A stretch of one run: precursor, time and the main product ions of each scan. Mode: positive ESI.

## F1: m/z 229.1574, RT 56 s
mz = [77.0405,81.0554,82.0695,83.0525,85.0315,90.9507,96.0820,100.9164,108.0478,108.0843,112.9783,114.0569,114.0947,114.9706,115.0522,116.0739,125.0847,126.9605,137.0510,138.0677,142.0882,143.0923,163.9402,170.0856,171.0841,172.0961,172.9547,229.1583]
i = [33,20,24,26,139,30,163,31,24,25,31,192,25,25,22,41,23,27,33,25,747,23,21,31,25,22,28,999]

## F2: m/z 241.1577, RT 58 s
mz = [83.0512,84.0836,95.0502,98.0990,109.9691,111.0488,116.9665,120.0841,128.1105,136.0217,138.9320,144.1061,146.9792,157.0706,162.0900,167.0733,170.9163,176.0867,179.0252,188.9300,194.0904,195.1202,196.1010,204.9822,212.1068,230.0852,239.2736,241.1599]
i = [43,132,53,146,39,41,46,269,45,45,66,42,35,52,50,55,59,77,45,111,38,38,126,41,57,38,35,999]

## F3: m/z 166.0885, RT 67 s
mz = [79.0563,82.9628,84.9623,86.0646,91.0575,93.0726,95.0522,96.9414,103.0113,103.0560,104.0562,105.0477,107.0503,119.0712,120.0834,121.0849,138.0562,153.0476,166.0850]
i = [108,11,109,15,49,47,42,12,14,291,14,51,25,11,999,28,11,11,11]

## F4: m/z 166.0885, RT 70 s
mz = [79.0593,80.0469,81.0718,84.0377,84.0680,84.9229,84.9606,91.0559,93.0749,94.0760,103.0565,104.0624,105.0462,107.0460,107.0637,108.9639,110.0391,120.0826,121.0309,121.0883,128.9902,136.9586,162.9912]
i = [136,13,26,29,15,23,10,27,75,20,382,39,57,35,30,20,21,999,21,56,23,37,17]

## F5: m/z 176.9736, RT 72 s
mz = [84.9637,91.0544,95.0115,99.0053,99.0480,100.0813,103.0343,103.0566,107.0729,108.9996,112.0813,115.0544,119.0497,121.0298,121.0846,125.9611,130.0672,133.0086,153.9587,158.0625,158.9683,159.0681,163.0304,165.0125]
i = [77,111,77,85,92,79,111,69,55,71,71,90,71,100,90,132,999,71,82,309,85,74,61,108]

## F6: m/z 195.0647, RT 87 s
mz = [79.0254,81.0395,81.0718,83.0533,84.9625,90.9510,105.0063,105.0488,107.0468,122.0327,125.0196,135.0477,137.1381,138.0606,138.9984,153.9572,157.0607,167.1126]
i = [81,121,125,166,143,197,220,215,246,49,157,999,49,175,161,143,103,157]

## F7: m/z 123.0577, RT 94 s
mz = [78.0358,79.0453,80.0520,81.0580,96.0456,105.0447,123.0573]
i = [61,35,649,28,121,17,999]

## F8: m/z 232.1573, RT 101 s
mz = [84.0827,85.0310,90.9528,100.9706,109.0320,113.9673,114.9788,115.9581,116.9981,118.9450,121.0595,126.9624,129.1112,134.9757,136.9532,144.1028,149.9837,154.9676,157.0050,161.9588,162.9182,164.9854,167.0297,179.0045,191.0106,206.9404,212.9687,232.1571]
i = [156,999,142,131,88,75,230,63,70,124,79,63,72,262,176,61,61,63,97,81,97,108,72,59,104,61,111,197]

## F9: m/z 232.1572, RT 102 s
mz = [85.0296,90.9499,98.9856,103.0408,104.9666,105.0460,113.9650,117.9700,118.9469,120.9646,128.9909,129.9764,131.9786,133.9791,134.0365,134.9751,135.9480,136.9566,143.9563,144.9566,146.9534,151.9747,164.9880,169.0160,179.9650,189.0887,228.9708]
i = [999,189,40,149,81,91,115,84,149,91,128,108,88,91,135,64,98,135,95,98,122,105,145,105,74,101,84]

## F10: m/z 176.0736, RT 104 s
mz = [78.9980,84.9617,98.9821,99.0064,100.9482,100.9943,105.0056,108.9551,119.0864,120.0110,124.9749,130.0662,131.0064,136.9577,137.0144,157.0332,158.0654,159.0717,167.0254,176.0715]
i = [68,347,73,80,66,118,57,87,94,90,76,999,83,83,71,64,116,130,170,234]

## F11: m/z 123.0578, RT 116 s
mz = [78.0383,78.9974,80.0522,81.0586,96.0453,105.0459,106.0325,119.9733,123.0578]
i = [115,13,504,36,98,37,85,9,999]

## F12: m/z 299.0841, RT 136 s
mz = [84.0459,84.0831,91.0564,92.0269,95.0431,96.0836,97.0303,97.0785,98.9647,98.9889,102.0628,105.0708,109.0506,110.0728,112.0894,117.0750,119.0363,136.0643,137.0501,138.0526,138.0682,140.0760,155.8890,159.0990,207.0724,214.1281,244.9362,270.0468]
i = [29,123,44,20,13,31,25,14,20,27,19,19,13,18,16,19,119,999,57,24,14,14,15,16,14,14,13,13]

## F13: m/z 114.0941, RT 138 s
mz = [79.0558,90.9499,96.0824,108.9599,114.0941]
i = [267,255,343,174,999]

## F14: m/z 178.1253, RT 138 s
mz = [89.9433,91.0568,92.0615,95.0180,119.0512,120.0550,121.0276,131.0488,131.0746,132.0745,135.9481,137.0755,149.0723,158.0627,159.0685,178.1246]
i = [78,999,99,38,328,82,76,50,101,67,32,88,72,78,38,254]

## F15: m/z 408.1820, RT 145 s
mz = [79.0576,81.0372,81.0733,84.0463,84.0830,86.1004,87.1049,91.0578,93.0713,98.9754,104.1094,105.0478,109.0680,110.0730,111.0475,114.1310,117.0740,121.0644,125.0009,129.1053,135.0470,138.0282,139.0419,169.0700,176.0480,184.0763,297.1537,364.2466]
i = [237,89,144,183,735,955,70,192,88,79,531,196,236,192,128,94,70,86,999,259,82,65,70,74,79,901,76,68]

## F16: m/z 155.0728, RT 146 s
mz = [81.0355,85.0652,93.0738,95.0540,97.0710,108.9623]
i = [999,113,87,87,101,53]

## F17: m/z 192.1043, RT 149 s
mz = [77.0434,79.0572,79.9252,92.0554,95.0475,105.0490,105.0745,106.0708,107.0760,108.0827,109.0865,115.0569,121.0642,122.0631,132.0833,133.0678,133.0872,134.0622,144.0501,145.1019,149.0169,149.0870,150.0934,151.0984,164.0765,174.0974,181.0744,192.1036]
i = [23,9,12,21,14,17,32,18,83,200,92,15,21,21,18,31,25,136,19,14,14,133,342,31,27,22,36,999]

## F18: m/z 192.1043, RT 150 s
mz = [79.0567,83.9314,91.0565,95.0541,96.9509,99.0849,100.8573,106.0702,107.0731,108.0504,108.0832,117.0572,123.9651,125.1203,128.0670,131.0876,134.0625,135.1071,145.0607,148.0726,149.0904,150.0557,150.0927,173.1139,174.0921,175.1121,181.0779,192.1037]
i = [63,21,35,27,18,38,22,52,165,23,86,31,30,25,34,30,188,22,26,10,94,22,289,29,31,10,25,999]

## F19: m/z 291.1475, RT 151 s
mz = [79.0614,81.0743,83.0882,91.0571,93.0730,94.0430,97.0666,98.0996,107.0996,110.0380,119.0382,119.0893,126.1279,136.0659,136.9602,137.0479,137.9363,138.0400,142.0307,143.0888,155.0564,155.0863,165.0742,172.0284,185.1419,206.0761,247.0904,249.0695]
i = [37,33,29,100,35,70,56,25,24,131,81,25,25,46,24,999,24,45,27,50,30,40,28,25,30,29,31,24]

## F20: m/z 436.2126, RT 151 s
mz = [76.0246,76.0428,80.0510,81.0753,84.0462,86.1000,87.0287,88.0233,89.0084,104.1097,115.0536,116.0211,125.0043,127.1170,129.0682,142.0352,144.0149,145.1053,159.0871,162.0230,179.0495,184.0755,187.1193,202.1231,290.1423,307.1740,434.1965,436.2134]
i = [690,170,108,106,504,191,211,191,461,191,106,110,293,200,183,134,253,109,999,381,116,679,109,150,115,144,217,247]

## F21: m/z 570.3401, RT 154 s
mz = [79.0572,86.0990,87.1018,91.0554,95.0502,98.9859,104.1104,105.0733,109.1005,125.0019,129.0706,137.0519,141.0701,143.0112,147.1156,166.0637,184.0748,185.0770,186.0818,276.1830,332.1436,452.2355,534.3161,550.3126,552.3312,567.2911,567.3361,570.3403]
i = [21,455,54,24,21,28,241,19,18,338,13,13,12,15,15,16,999,56,12,11,11,25,12,11,11,11,12,102]

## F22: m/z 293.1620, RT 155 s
mz = [81.0693,83.0531,91.0574,93.0737,107.0872,110.0372,119.0363,121.0674,129.0781,130.0681,136.0654,137.0492,138.0285,138.0517,149.0543,155.0213,167.0233,174.1302,175.0642,209.0905,211.0275,221.0968,293.1659]
i = [44,76,153,52,31,150,258,55,55,63,37,999,52,86,60,58,48,58,103,61,73,61,263]

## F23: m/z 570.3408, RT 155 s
mz = [81.0727,84.0471,86.0986,87.1012,91.0550,95.0902,98.9863,104.1090,105.1117,125.0018,126.0047,166.0659,184.0757,185.0789,186.0794,258.1136,412.2088,452.2408,516.3008,534.3182,535.3237,552.3290,570.3390]
i = [23,12,416,41,15,18,39,343,25,402,19,15,999,52,21,29,36,41,18,26,14,70,112]

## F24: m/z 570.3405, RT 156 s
mz = [81.0739,86.0986,87.0995,91.0566,93.0750,98.9858,104.1090,105.0477,105.1118,109.1033,125.0024,126.0092,143.0118,166.0637,184.0755,185.0782,186.0823,189.0900,258.1151,412.2130,452.2413,534.3257,552.3353,568.3197,570.3414]
i = [11,517,21,23,18,47,299,12,36,18,403,14,23,18,999,67,12,11,20,27,25,35,51,15,126]

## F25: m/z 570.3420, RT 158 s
mz = [79.0552,81.0730,83.0905,86.0992,95.0528,95.0867,98.9871,104.1106,119.0890,125.0019,127.0080,136.0879,143.0136,159.0822,184.0762,185.0811,240.1562,412.2086,452.2387,518.3243,534.3239,535.3257,550.3231,551.3173,552.3328,553.3566,568.3262,570.3428]
i = [21,37,21,329,32,33,64,355,37,289,17,15,21,18,999,59,18,37,39,16,33,22,16,20,41,16,82,74]

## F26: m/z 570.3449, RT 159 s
mz = [77.0498,79.0641,83.0533,86.0994,87.1017,93.0747,95.0520,97.0693,98.9869,99.0869,104.1097,105.0751,109.0704,109.1053,125.0025,143.0124,143.0917,151.0849,159.0973,166.0684,184.0767,185.0783,199.0428,199.1152,353.1776,552.3455,568.3249,570.3453]
i = [22,19,29,379,19,21,20,21,84,23,392,23,29,29,452,42,24,19,23,33,999,38,45,25,22,22,58,95]

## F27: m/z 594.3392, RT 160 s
mz = [86.0992,91.0561,98.9858,104.1106,105.0724,105.1136,109.0319,119.0852,125.0033,126.0059,129.0562,129.0761,143.0111,156.0866,163.0824,183.0490,184.0755,185.0803,251.0706,256.0969,283.1552,558.3195,559.3333,574.3198,576.3369,577.3446,592.3263,594.3406]
i = [438,56,45,225,31,33,28,29,462,27,25,22,31,34,24,27,999,82,21,25,21,46,35,42,45,22,48,80]

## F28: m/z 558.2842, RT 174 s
mz = [79.0574,82.0686,86.0989,91.0573,95.0515,95.0863,98.9869,104.1105,105.0471,105.0720,107.0516,116.9956,117.0717,123.0571,124.0215,125.0009,129.0730,131.0876,133.0653,143.0895,145.1110,155.0894,184.0769,185.0783,399.2519,540.2743,556.2728,556.3594]
i = [190,53,343,122,68,50,135,281,55,100,65,67,136,68,41,344,65,176,46,97,49,44,999,83,90,42,48,216]

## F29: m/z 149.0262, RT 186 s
mz = [79.0353,79.0565,84.0463,93.0383,107.0602,107.0903,111.0462,121.0358,122.0330,149.0258]
i = [59,71,67,321,61,47,298,639,63,999]

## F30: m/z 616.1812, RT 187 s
mz = [84.0464,84.0847,86.0636,86.0999,95.0869,98.9871,104.1063,107.0870,119.0894,125.0029,184.0775,469.1238,470.1224,471.1351,482.1257,483.1280,484.1331,496.1559,497.1435,498.1522,499.1575,500.1707,555.1724,557.1657,558.1688,559.1741,614.1812,616.1801]
i = [38,47,55,115,28,33,55,21,21,93,164,35,21,27,67,135,80,102,310,999,336,55,35,742,178,29,31,466]

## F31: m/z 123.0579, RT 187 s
mz = [78.0394,78.9990,79.0578,80.0519,96.0493,97.0524,105.0463,106.0334,123.0581]
i = [122,34,39,902,171,20,68,48,999]

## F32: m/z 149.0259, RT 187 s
mz = [84.0452,106.0828,111.0468,121.0404,122.0312,149.0267]
i = [35,45,138,499,54,999]

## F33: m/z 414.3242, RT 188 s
mz = [79.0534,81.0725,83.0543,83.0881,84.0845,85.0312,86.0340,93.0724,95.0530,95.0882,97.0311,103.0421,105.0726,107.0504,109.1019,111.0459,123.0604,123.0825,123.1172,131.0876,144.1044,145.0529,161.0970,193.2021,200.1084,201.0967,217.2027,414.3217]
i = [21,108,48,37,18,999,44,17,36,92,16,33,18,37,32,18,25,34,23,35,55,22,21,20,20,19,28,465]

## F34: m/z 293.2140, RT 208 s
mz = [79.0574,81.0717,83.0469,93.0721,95.0526,97.1021,100.0866,102.0907,102.9288,104.0958,105.9873,107.0501,117.0702,121.0658,122.0623,144.8771,145.9905,150.1256,151.1129,170.9114,180.9611,184.0726,206.9402,233.2103,252.9583,256.0042,257.0067,293.2110]
i = [221,78,86,209,174,76,109,78,102,114,95,207,86,145,95,93,109,81,83,81,93,114,178,86,88,126,81,999]

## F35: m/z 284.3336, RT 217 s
mz = [79.0564,83.0894,85.1079,95.0864,97.0678,104.1090,105.0443,107.0733,108.9553,119.0570,123.0776,128.1177,131.0034,133.0658,145.1014,146.9971,148.9951,184.0791,195.0104,200.9980,201.9325,223.0339,284.3330]
i = [254,111,124,78,130,205,101,114,39,182,114,59,107,94,101,75,133,156,111,68,107,130,999]

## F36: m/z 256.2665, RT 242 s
mz = [82.0776,88.0790,91.0582,97.1031,102.0963,114.0579,135.9720,141.9794,144.1406,149.0536,184.0792,191.0069,213.2444,230.8820,256.2680]
i = [43,321,49,38,37,65,41,46,49,72,44,41,47,27,999]

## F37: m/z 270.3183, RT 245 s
mz = [85.1030,86.0631,90.9751,104.9543,112.9616,116.0419,137.0480,148.0856,154.9662,155.0210,174.9319,174.9908,270.3169]
i = [411,400,564,364,505,329,587,529,388,317,552,153,999]

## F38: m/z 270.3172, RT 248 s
mz = [88.0776,97.0686,102.0933,119.0607,126.1336,137.0452,148.0787,175.1194,210.2237,218.9133,228.2362,231.0462,264.9847]
i = [760,506,422,506,324,999,450,534,450,619,380,281,295]

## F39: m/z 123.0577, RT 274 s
mz = [78.0381,80.0524,80.9396,86.8986,95.0604,96.0484,96.0977,97.0560,105.0480,105.0745,121.0542,123.0572]
i = [38,830,26,8,29,263,10,10,27,29,32,999]

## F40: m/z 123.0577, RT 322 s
mz = [78.0377,79.0455,80.0199,80.0521,80.0899,83.0652,96.0449,97.0501,105.0451,106.0321,107.1108,123.0583]
i = [168,16,20,779,8,31,114,16,16,64,15,999]

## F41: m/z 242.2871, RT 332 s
mz = [95.0635,98.0952,111.0359,114.0180,119.0902,129.0538,130.0506,196.0927,223.1685]
i = [565,413,803,760,716,651,999,369,782]

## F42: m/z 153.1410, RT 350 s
mz = [96.0829,97.0413,106.0633,110.0714,111.0954,115.9713,124.9141,153.1415]
i = [143,47,57,112,71,59,31,999]

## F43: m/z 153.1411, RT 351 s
mz = [84.0705,95.0576,110.0752,111.0914,113.0430,125.1098,128.9291,153.1424]
i = [71,31,102,57,90,73,43,999]

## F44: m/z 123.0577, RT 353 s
mz = [78.0350,79.0439,79.0572,80.0522,81.0521,83.0624,84.0673,95.0616,96.0455,97.0514,105.0499,105.0686,106.0305,111.0348,123.0579]
i = [124,19,17,534,20,103,19,12,127,15,19,16,20,16,999]

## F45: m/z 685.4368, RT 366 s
mz = [109.1020,125.0023,133.1044,145.0885,146.9806,159.1200,184.0745,264.2687,295.0217,327.0792,328.0844,383.1456,384.1529,389.2212,422.2420,439.2112,440.1962,442.0250,447.2916,496.2772,552.3339,608.3903,609.3947,643.3623,666.6984,669.6768,681.5657,685.4382]
i = [36,20,20,20,20,20,198,40,24,36,93,23,35,19,19,50,51,20,56,52,22,27,24,25,23,19,20,999]

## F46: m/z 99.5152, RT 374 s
mz = [92.9492,97.0117,98.0110]
i = [96,999,136]

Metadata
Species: Mus musculus
Instrument: maXis
Health: acute Trypanosoma cruzi infection (Chagas disease)
Material: heart tissue
Project: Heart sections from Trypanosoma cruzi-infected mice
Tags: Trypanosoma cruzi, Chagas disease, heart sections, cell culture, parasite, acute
